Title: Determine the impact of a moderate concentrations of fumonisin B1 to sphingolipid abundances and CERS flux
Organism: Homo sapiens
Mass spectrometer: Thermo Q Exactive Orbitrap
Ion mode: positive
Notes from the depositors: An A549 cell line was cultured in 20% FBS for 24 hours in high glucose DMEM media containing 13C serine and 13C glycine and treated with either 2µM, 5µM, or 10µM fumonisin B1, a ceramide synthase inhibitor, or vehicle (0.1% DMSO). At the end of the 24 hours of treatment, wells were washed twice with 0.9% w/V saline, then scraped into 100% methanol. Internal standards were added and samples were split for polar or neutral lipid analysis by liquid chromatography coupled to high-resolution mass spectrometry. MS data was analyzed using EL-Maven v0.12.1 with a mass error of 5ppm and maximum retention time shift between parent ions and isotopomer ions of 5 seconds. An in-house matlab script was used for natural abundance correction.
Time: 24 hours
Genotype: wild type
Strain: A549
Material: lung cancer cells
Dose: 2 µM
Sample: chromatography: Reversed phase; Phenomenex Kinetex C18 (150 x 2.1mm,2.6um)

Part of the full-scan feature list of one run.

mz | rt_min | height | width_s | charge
806.605 | 13.53 | 1.8e5 | 7 | -
694.518 | 13.53 | 1.8e5 | 3 | -
1467.390 | 13.53 | 1.6e5 | 8 | -
595.560 | 13.54 | 1.0e6 | 4 | -
726.698 | 13.54 | 9.1e5 | 16 | -
840.796 | 13.54 | 8.4e5 | 15 | -
614.577 | 13.54 | 8.2e5 | 5 | -
394.337 | 13.54 | 7.1e5 | 5 | 1
1300.146 | 13.54 | 3.7e5 | 4 | 1
760.623 | 13.54 | 2.6e5 | 7 | 1
1267.205 | 13.54 | 2.5e5 | 10 | 1
685.568 | 13.54 | 2.1e5 | 4 | -
1405.270 | 13.54 | 1.9e5 | 6 | -
663.587 | 13.54 | 1.9e5 | 4 | -
646.582 | 13.55 | 1.8e6 | 5 | 1
805.708 | 13.55 | 1.4e6 | 5 | 1
856.680 | 13.55 | 1.1e6 | 7 | 1
784.623 | 13.55 | 7.3e5 | 10 | 1
702.549 | 13.55 | 6.4e5 | 5 | 1
680.613 | 13.55 | 4.3e5 | 5 | -
916.678 | 13.55 | 3.7e5 | 12 | -
838.714 | 13.55 | 3.2e5 | 3 | -
822.709 | 13.55 | 1.9e5 | 5 | -
530.528 | 13.55 | 1.8e5 | 6 | -
550.629 | 13.55 | 1.8e5 | 6 | -
1506.398 | 13.55 | 1.7e5 | 3 | -
668.656 | 13.55 | 1.6e5 | 3 | -
643.622 | 13.56 | 9.3e5 | 17 | 1
966.756 | 13.56 | 8.8e5 | 13 | 1
803.701 | 13.56 | 7.3e5 | 5 | 1
730.650 | 13.56 | 4.2e5 | 21 | 1
840.721 | 13.56 | 4.1e5 | 4 | -
874.669 | 13.56 | 2.5e5 | 6 | 1
862.704 | 13.56 | 2.2e5 | 6 | -
916.740 | 13.56 | 1.8e5 | 13 | 1
832.716 | 13.56 | 1.7e5 | 3 | -
1399.312 | 13.56 | 1.6e5 | 4 | 1
1466.387 | 13.56 | 1.5e5 | 9 | -
725.694 | 13.56 | 1.7e6 | 17 | -
894.696 | 13.56 | 1.7e6 | 12 | 1
